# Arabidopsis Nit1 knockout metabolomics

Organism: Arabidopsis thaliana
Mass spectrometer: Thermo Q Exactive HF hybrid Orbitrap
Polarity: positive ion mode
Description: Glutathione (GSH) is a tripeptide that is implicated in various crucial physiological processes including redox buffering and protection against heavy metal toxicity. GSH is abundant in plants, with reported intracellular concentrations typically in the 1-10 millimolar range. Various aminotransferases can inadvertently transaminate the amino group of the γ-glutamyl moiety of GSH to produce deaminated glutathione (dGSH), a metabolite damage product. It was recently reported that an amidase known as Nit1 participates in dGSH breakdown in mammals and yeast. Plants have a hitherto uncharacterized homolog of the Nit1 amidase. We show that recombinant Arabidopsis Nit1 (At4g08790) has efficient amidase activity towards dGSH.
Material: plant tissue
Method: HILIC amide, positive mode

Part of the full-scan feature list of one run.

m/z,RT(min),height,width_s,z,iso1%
303.1380,8.09,1.8e6,4,1,13
174.0764,8.09,1.2e6,3,-,-
192.0869,8.09,1.2e6,5,-,-
280.0854,8.10,4.8e6,3,1,13
228.1711,8.10,3.5e6,3,1,10
113.0000,8.10,2.9e6,4,-,-
408.1439,8.10,2.0e6,2,-,-
240.2074,8.10,1.5e6,3,-,-
413.1061,8.10,1.5e6,2,-,-
325.1433,8.10,1.3e6,2,-,-
516.2450,8.10,8.9e5,3,1,30
130.0694,8.10,6.0e6,3,1,8
83.0605,8.10,3.2e6,3,-,-
429.1333,8.10,2.6e6,3,1,24
134.0974,8.10,1.9e6,3,-,-
209.0846,8.10,1.5e6,3,1,18
499.1964,8.10,9.7e5,2,-,-
375.1773,8.10,8.9e5,3,-,-
393.1196,8.10,8.4e5,2,-,-
130.0632,8.10,8.1e5,3,-,-
112.0758,8.11,2.3e6,2,-,-
189.1237,8.13,6.9e6,3,1,8
404.1769,8.13,4.4e6,3,1,17
230.1979,8.13,3.3e6,3,1,14
112.0871,8.13,3.2e6,5,-,-
197.0899,8.13,3.0e6,3,-,-
303.1668,8.13,2.5e6,3,-,-
200.1761,8.13,1.4e6,3,-,-
158.0814,8.13,1.0e6,3,-,-
545.2382,8.13,9.5e5,2,-,-
116.0708,8.13,4.1e6,14,-,-
70.0653,8.13,3.9e6,3,-,-
129.1023,8.13,3.4e6,4,-,-
349.2088,8.13,3.3e6,2,1,18
217.1187,8.13,2.7e6,3,-,-
213.0640,8.13,2.3e6,3,-,-
176.1040,8.13,2.3e6,10,-,-
357.2138,8.13,2.3e6,5,1,20
118.0653,8.13,2.0e6,25,-,-
416.1769,8.13,1.9e6,2,1,22
356.1194,8.13,1.7e6,5,1,8
272.1608,8.13,1.6e6,3,1,16
426.1184,8.13,1.4e6,3,1,32
335.0744,8.13,1.2e6,3,-,-
199.1888,8.13,1.2e6,51,-,-
516.1928,8.13,9.6e5,2,-,-
235.0927,8.13,8.6e5,3,-,-
177.0872,8.14,4.7e6,5,-,-
90.0552,8.14,4.1e6,2,-,-
249.1085,8.14,3.7e6,7,-,-
84.0446,8.14,2.1e6,11,-,-
162.0950,8.14,1.5e6,4,-,-
435.0906,8.14,1.5e6,4,-,-
222.0799,8.14,1.3e6,4,-,-
329.1348,8.14,1.1e6,3,-,-
121.0626,8.14,1.1e6,4,-,-
315.1224,8.14,1.1e6,5,-,-
345.0159,8.14,1.0e6,9,-,-
369.2139,8.14,9.8e5,4,-,-
150.0763,8.14,9.7e5,5,-,-
494.1875,8.14,9.2e5,3,-,-
414.1614,8.14,8.5e5,4,-,-
100.0759,8.15,6.9e6,3,-,-
164.0708,8.15,2.3e6,3,-,-
306.0490,8.15,1.5e6,3,-,-
232.0584,8.15,1.2e6,3,-,-
248.0323,8.15,1.0e6,3,-,-
419.1455,8.15,1.6e6,2,1,39
322.0693,8.15,9.1e5,3,-,-
254.0875,8.16,9.5e5,10,-,-
236.0591,8.16,8.9e5,7,-,-
100.0759,8.17,7.1e6,4,-,-
173.0924,8.17,6.5e6,3,1,9
187.1080,8.17,3.8e6,4,-,-
278.1239,8.17,2.8e6,7,-,-
219.0979,8.17,6.1e6,5,1,8
229.1299,8.17,1.7e6,3,-,-
259.0929,8.17,1.1e6,4,-,-
184.0720,8.18,2.7e6,3,1,11
229.0323,8.18,1.4e6,3,-,-
245.0061,8.18,1.4e6,3,-,-
244.0948,8.19,6.9e6,3,1,7
118.0864,8.19,3.5e6,2,-,-
277.1035,8.19,2.8e6,3,-,-
286.0926,8.19,2.1e6,4,1,13
319.0964,8.19,1.9e6,3,1,14
259.0429,8.19,1.8e6,5,1,7
275.0167,8.19,1.7e6,5,-,-
90.0551,8.20,3.3e6,9,-,-
247.1292,8.20,2.9e6,3,1,11
222.0982,8.20,1.5e6,5,-,-
241.0821,8.20,1.4e6,5,-,-
343.1982,8.20,1.3e6,6,-,-
349.1724,8.20,1.2e6,4,-,-
240.2074,8.20,1.1e6,2,-,-
365.1060,8.20,8.6e5,3,-,-
158.0272,8.21,5.0e6,20,-,-
261.1085,8.21,1.0e6,4,-,-
432.2461,8.21,8.5e5,3,1,20
116.0708,8.22,5.3e6,4,1,6
71.0493,8.22,1.0e6,3,-,-
125.0428,8.23,2.6e6,1,-,-
502.2628,8.23,2.2e6,2,1,27
245.1612,8.23,1.9e6,5,1,14
194.1543,8.23,1.2e6,50,1,13
100.0758,8.24,6.8e6,2,-,-
346.0553,8.24,1.9e6,3,-,-
64.0190,8.25,4.8e6,4,-,-
64.0201,8.25,3.0e6,5,-,-
73.0289,8.25,1.5e6,4,-,-
363.0904,8.26,8.7e5,3,-,-
331.1505,8.26,5.3e6,3,1,17
344.0759,8.26,8.6e5,4,-,-
170.1654,8.27,3.8e6,4,1,11
116.0708,8.28,5.0e6,4,-,-
388.1356,8.28,2.7e6,3,1,18
70.0652,8.28,2.3e6,3,-,-
164.0920,8.28,1.5e6,6,-,-
289.1219,8.28,1.5e6,3,-,-
488.2107,8.28,1.4e6,2,-,-
146.1654,8.28,9.6e5,9,-,-
196.0643,8.28,8.6e5,10,-,-
152.0569,8.29,5.3e6,3,1,5
118.0864,8.29,3.2e6,8,-,-
176.1051,8.29,2.4e6,3,-,-
125.0711,8.29,1.5e6,4,-,-
139.0868,8.29,1.2e6,3,-,-
370.1648,8.29,8.7e5,2,-,-
312.1307,8.29,4.5e6,3,1,12
366.1094,8.29,3.1e6,8,-,-
517.2247,8.29,1.1e6,4,-,-
421.1931,8.29,1.1e6,2,-,-
247.0929,8.29,8.7e5,3,-,-
176.0920,8.30,3.4e6,4,1,6
85.0285,8.30,2.6e6,1,-,-
251.1064,8.30,2.0e6,4,-,-
233.1211,8.30,1.6e6,8,-,-
254.1139,8.30,1.2e6,3,-,-
143.0817,8.30,1.0e6,4,-,-
100.0759,8.31,7.2e6,5,-,-
69.0337,8.31,2.3e6,2,-,-
232.1199,8.31,1.5e6,20,-,-
147.0766,8.32,5.5e6,3,-,-
256.1022,8.32,3.4e6,3,-,-
400.1456,8.32,3.2e6,2,-,-
462.1824,8.32,3.0e6,3,1,16
238.0924,8.32,2.3e6,3,-,-
99.0442,8.32,2.1e6,6,-,-
239.0587,8.32,1.2e6,6,-,-
289.0494,8.32,1.1e6,2,-,-
522.2034,8.32,9.4e5,2,-,-
168.0658,8.32,8.3e5,5,-,-
163.0603,8.33,7.5e6,4,1,6
289.0922,8.33,6.1e6,4,1,15
263.0878,8.33,5.8e6,2,1,8
198.0975,8.33,4.7e6,4,1,7
259.0817,8.33,3.1e6,4,1,14
234.0976,8.33,2.7e6,4,1,11
307.1029,8.33,2.6e6,3,1,9
342.1400,8.33,2.3e6,2,1,16
358.1349,8.33,2.1e6,3,1,15
300.1291,8.33,2.0e6,4,1,9
90.0357,8.33,1.9e6,4,-,-
527.1593,8.33,1.7e6,2,1,26
109.0286,8.33,1.5e6,4,-,-
252.1081,8.33,1.3e6,8,-,-
580.2093,8.33,1.3e6,2,-,-
90.0375,8.33,1.2e6,4,-,-
205.0823,8.33,1.2e6,3,-,-
515.2611,8.33,9.2e5,3,1,22
592.2093,8.33,9.0e5,2,-,-
204.0869,8.33,8.9e5,5,-,-
398.1299,8.33,8.9e5,5,-,-
210.0801,8.33,8.5e5,5,-,-
271.0817,8.33,8.4e5,3,-,-
274.0926,8.33,8.4e5,2,-,-
115.0392,8.33,8.2e5,4,-,-
246.1452,8.33,2.1e6,3,1,12
265.1220,8.33,1.9e6,3,-,-
340.1243,8.34,2.5e6,5,1,13
252.1446,8.34,2.2e6,3,1,10
261.1085,8.34,1.9e6,3,1,12
726.3825,8.34,1.2e6,2,2,85
144.0657,8.35,6.1e6,3,1,6
504.1931,8.35,4.2e6,3,1,21
116.0708,8.35,3.7e6,6,-,-
143.1545,8.35,2.7e6,3,-,-
222.0798,8.35,2.6e6,6,1,11
174.0876,8.35,2.0e6,5,-,-
98.0602,8.35,1.8e6,4,-,-
209.0447,8.35,9.2e5,3,-,-
180.0658,8.35,8.6e5,3,-,-
330.1400,8.35,8.5e5,11,-,-
148.0793,8.36,3.6e6,3,-,-
263.1241,8.36,2.8e6,5,1,11
130.0864,8.36,1.6e6,3,-,-
230.1139,8.36,1.0e6,5,-,-
85.0286,8.37,7.1e6,3,-,-
408.1143,8.37,6.8e6,2,1,18
388.1819,8.37,2.0e6,5,1,13
